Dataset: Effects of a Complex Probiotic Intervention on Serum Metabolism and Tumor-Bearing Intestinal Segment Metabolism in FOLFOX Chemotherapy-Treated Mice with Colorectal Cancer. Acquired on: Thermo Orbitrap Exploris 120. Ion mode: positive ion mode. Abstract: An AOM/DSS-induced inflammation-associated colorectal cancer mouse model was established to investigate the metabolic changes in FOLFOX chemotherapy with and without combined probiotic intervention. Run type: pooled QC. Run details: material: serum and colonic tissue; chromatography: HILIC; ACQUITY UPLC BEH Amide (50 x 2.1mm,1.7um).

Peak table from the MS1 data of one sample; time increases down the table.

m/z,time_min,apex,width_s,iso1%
281.049,4.63,2.0e5,17,-
1093.542,4.63,1.4e5,15,39
1093.665,4.63,1.2e5,16,-
206.055,4.63,1.2e5,7,-
977.493,4.63,1.1e5,3,-
977.244,4.63,1.0e5,4,-
266.173,4.63,9.0e4,43,-
275.160,4.63,8.5e4,14,-
1098.537,4.63,6.7e4,24,-
217.155,4.64,1.7e5,15,-
884.389,4.64,1.6e5,3,72
323.066,4.64,8.7e4,3,-
1092.293,4.65,1.3e5,12,-
178.059,4.65,1.2e5,35,-
1095.665,4.65,9.2e4,14,78
1090.418,4.67,1.4e5,5,-
1095.916,4.67,8.6e4,14,-
1093.915,4.67,8.5e4,24,-
1091.915,4.67,8.3e4,20,188
1096.040,4.67,6.6e4,13,-
221.150,4.68,7.6e5,13,-
276.156,4.68,4.9e5,9,11
1092.545,4.68,1.9e5,31,-
293.171,4.68,1.9e5,15,-
318.130,4.68,1.4e5,65,-
1092.167,4.68,1.0e5,12,-
1093.791,4.68,9.5e4,18,71
1095.290,4.68,8.3e4,28,119
1090.040,4.68,7.8e4,9,-
1090.165,4.68,6.1e4,8,-
969.817,4.68,5.8e4,9,-
241.031,4.69,8.2e4,21,-
974.038,4.69,7.3e4,18,-
110.071,4.71,1.7e6,5,-
289.140,4.71,1.7e5,28,18
1094.040,4.71,9.4e4,10,-
375.224,4.72,7.7e5,2,-
188.116,4.72,3.0e5,2,-
156.085,4.72,2.0e5,41,-
156.084,4.72,1.9e5,18,-
427.095,4.72,1.7e5,19,18
203.140,4.72,9.8e4,4,-
307.150,4.72,8.5e4,19,-
222.154,4.72,7.0e4,13,-
876.738,4.72,6.3e4,5,-
157.074,4.73,2.6e5,46,-
367.056,4.73,1.1e5,14,-
1095.541,4.73,1.0e5,19,47
239.001,4.73,9.7e4,22,-
1092.041,4.73,8.9e4,12,-
370.074,4.73,6.4e4,16,-
172.108,4.73,6.2e4,20,-
204.148,4.75,1.2e5,15,-
111.075,4.75,1.0e5,41,-
186.099,4.75,1.0e5,20,-
1090.291,4.75,8.6e4,15,-
642.326,4.75,6.8e4,5,145
158.165,4.75,6.2e4,75,-
242.642,4.76,1.9e6,4,28
484.277,4.76,3.2e5,3,-
613.159,4.76,1.0e5,22,26
399.145,4.77,1.1e5,23,-
972.152,4.77,6.3e4,31,-
70.065,4.78,4.7e5,4,-
156.069,4.78,2.4e5,13,-
156.070,4.78,2.0e5,9,-
203.140,4.78,1.1e5,5,-
323.066,4.78,1.0e5,5,-
200.023,4.78,7.5e4,55,-
1098.287,4.78,6.1e4,24,-
205.155,4.80,7.1e5,13,9
82.053,4.80,6.7e4,52,-
218.150,4.81,2.1e5,14,-
115.087,4.82,1.7e6,19,6
279.686,4.82,1.3e5,6,36
189.135,4.84,1.3e6,22,8
70.065,4.84,6.2e5,26,6
106.086,4.84,1.6e5,99,-
223.045,4.84,6.2e4,78,-
188.139,4.85,8.3e5,12,8
301.152,4.85,1.1e5,3,-
216.134,4.85,7.6e4,95,-
130.098,4.87,3.1e5,27,-
272.018,4.87,1.3e5,40,-
1091.043,4.87,1.2e5,9,-
297.145,4.87,1.1e5,37,-
874.538,4.87,1.0e5,19,-
197.101,4.87,9.7e4,18,-
127.098,4.87,9.4e4,8,-
1038.647,4.87,6.9e4,17,73
175.111,4.89,4.8e5,24,-
174.124,4.89,4.1e5,15,-
1092.921,4.89,3.3e5,24,-
175.132,4.89,1.8e5,20,-
1095.415,4.89,9.5e4,9,-
260.172,4.89,9.3e4,14,-
973.819,4.89,8.3e4,31,-
191.139,4.90,2.1e6,17,9
240.111,4.90,2.6e5,3,-
1093.045,4.90,2.5e5,34,-
521.021,4.90,2.1e5,7,62
1093.418,4.90,1.7e5,11,-
971.820,4.90,1.1e5,7,-
876.041,4.90,1.0e5,28,91
1095.042,4.90,8.9e4,9,-
972.038,4.90,8.6e4,10,-
874.338,4.90,8.0e4,19,-
973.929,4.90,7.4e4,27,-
969.594,4.90,7.2e4,23,-
260.197,4.91,2.9e5,4,-
1092.671,4.91,2.4e5,30,96
521.272,4.91,2.0e5,7,-
1090.668,4.91,1.6e5,28,91
1090.918,4.91,1.4e5,34,-
971.597,4.91,1.4e5,13,-
876.241,4.91,1.3e5,23,-
876.639,4.91,8.5e4,20,-
973.154,4.91,6.8e4,12,84
253.203,4.91,6.7e4,64,-
1091.292,4.91,6.4e4,37,-
1093.293,4.92,1.8e5,34,-
157.108,4.92,1.6e5,24,-
1038.897,4.92,8.3e4,8,-
874.239,4.92,7.3e4,6,-
158.092,4.94,3.5e5,25,9
1092.796,4.94,3.0e5,17,-
319.161,4.94,2.2e5,22,-
191.077,4.94,1.5e5,16,-
148.116,4.95,6.3e5,17,-
876.141,4.95,1.8e5,14,-
874.437,4.95,1.3e5,7,-
973.709,4.95,8.6e4,17,-
144.102,4.96,1.5e5,24,-
876.341,4.96,1.5e5,14,-
169.094,4.96,1.1e5,11,-
156.070,4.96,1.0e5,24,-
874.838,4.96,6.4e4,14,-
1090.544,4.97,1.9e5,12,-
874.638,4.97,9.9e4,17,-
973.489,4.97,8.4e4,14,-
874.738,4.97,8.3e4,14,-
875.941,4.97,7.5e4,17,165
130.086,4.99,2.6e6,18,6
176.116,4.99,7.9e5,25,4
175.129,4.99,3.6e5,26,-
152.071,4.99,1.5e5,100,-
1038.772,4.99,8.9e4,12,-
1094.919,4.99,6.6e4,31,-
190.157,4.99,6.4e4,10,-
84.081,5.00,7.2e5,20,-
72.081,5.00,3.5e5,85,-
175.106,5.00,2.0e5,17,-
1090.793,5.00,1.5e5,36,-
175.135,5.00,1.3e5,13,-
971.708,5.00,1.0e5,14,-
391.961,5.00,7.8e4,37,-
971.930,5.00,7.5e4,32,-
263.176,5.00,5.9e4,99,-
161.129,5.01,2.2e6,13,7
357.250,5.01,9.8e5,5,17
179.129,5.01,1.5e5,5,-
253.096,5.01,7.2e4,27,-
971.486,5.02,1.1e5,32,-
175.127,5.04,3.3e5,21,-
208.156,5.04,2.0e5,14,-
151.062,5.04,1.0e5,102,-
310.169,5.06,2.1e5,27,15
369.250,5.06,1.8e5,5,-
876.738,5.06,7.3e4,8,-
197.989,5.07,9.2e4,71,-
175.143,5.09,9.0e5,10,12
309.166,5.10,1.5e6,28,-
151.626,5.10,3.1e5,6,18
298.187,5.11,2.7e5,12,16
228.090,5.14,9.8e4,39,-
74.060,5.16,5.5e5,60,-
109.076,5.16,1.1e5,81,-
206.152,5.20,1.4e5,10,20
99.092,5.20,9.6e4,29,-
84.064,5.21,6.6e4,52,-
114.066,5.23,7.6e5,99,-
104.071,5.23,5.6e5,107,-
703.575,5.23,3.9e5,9,48
616.177,5.23,1.0e5,17,41
97.076,5.24,6.5e5,102,6
301.141,5.24,1.1e5,64,-
758.570,5.25,1.8e5,8,53
230.248,5.25,6.0e4,14,-
731.607,5.27,1.2e5,27,46
122.081,5.28,9.2e5,97,5
146.081,5.28,2.1e5,103,-
120.081,5.28,1.5e5,21,-
191.154,5.28,7.3e4,26,-
151.123,5.28,7.0e4,29,-
165.139,5.28,7.0e4,24,-
786.601,5.29,2.2e5,10,47
760.585,5.29,1.6e5,11,-
250.178,5.29,1.2e5,55,-
177.139,5.29,8.9e4,22,-
734.570,5.29,7.0e4,14,47
810.602,5.29,6.1e4,9,48
106.065,5.29,5.9e4,23,-
788.614,5.32,7.0e4,12,49
813.685,5.34,2.4e5,22,54
787.670,5.35,6.9e4,26,54
276.207,5.35,5.9e4,16,-
815.699,5.39,9.7e4,26,45
801.686,5.39,6.0e4,23,52
130.159,5.43,4.2e5,17,9
246.197,5.45,7.6e4,23,-
260.212,5.46,8.8e4,18,-
250.988,5.60,1.0e5,24,-
338.342,5.73,2.5e5,26,24
647.460,5.75,1.4e5,23,45
